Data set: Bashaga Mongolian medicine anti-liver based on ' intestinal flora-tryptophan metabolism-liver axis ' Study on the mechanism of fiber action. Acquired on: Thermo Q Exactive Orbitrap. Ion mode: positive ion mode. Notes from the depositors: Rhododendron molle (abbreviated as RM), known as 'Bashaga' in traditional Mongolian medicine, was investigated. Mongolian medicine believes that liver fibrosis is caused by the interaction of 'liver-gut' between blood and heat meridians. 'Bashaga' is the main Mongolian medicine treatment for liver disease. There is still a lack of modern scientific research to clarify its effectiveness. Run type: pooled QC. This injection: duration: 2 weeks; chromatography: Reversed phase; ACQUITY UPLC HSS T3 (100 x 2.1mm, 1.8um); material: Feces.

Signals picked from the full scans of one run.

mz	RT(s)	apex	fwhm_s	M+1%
459.284	310	4.5e5	11	-
598.337	310	4.4e5	6	-
419.291	310	2.7e5	7	-
514.323	312	6.4e5	15	-
301.293	312	4.6e5	13	-
346.332	314	1.1e6	9	-
307.263	314	2.9e5	9	-
221.117	314	2.3e5	13	-
373.164	314	1.9e5	9	-
391.211	316	2.4e6	9	22
281.248	316	1.8e6	9	-
175.148	316	1.7e6	9	17
135.117	316	1.7e6	9	-
247.169	316	1.4e6	9	-
243.211	316	1.3e6	9	-
321.258	316	1.3e6	9	-
118.066	316	1.3e6	9	-
488.246	316	1.2e6	9	-
447.219	316	1.1e6	9	-
263.237	316	1.1e6	6	-
207.138	316	1.0e6	9	-
189.164	316	1.0e6	9	-
203.180	316	1.0e6	9	-
147.117	316	9.9e5	9	-
215.180	316	8.6e5	9	-
149.133	316	8.5e5	9	-
181.122	316	8.1e5	9	-
195.138	316	8.0e5	9	-
289.216	316	7.7e5	9	-
426.234	316	7.7e5	9	-
412.246	316	7.7e5	15	-
487.238	316	7.7e5	9	-
229.195	316	7.6e5	9	-
133.101	316	7.2e5	9	-
261.185	316	6.3e5	9	-
201.164	316	6.1e5	9	-
233.154	316	6.0e5	9	-
119.086	316	5.5e5	9	-
257.226	316	5.1e5	9	-
121.102	316	5.1e5	11	-
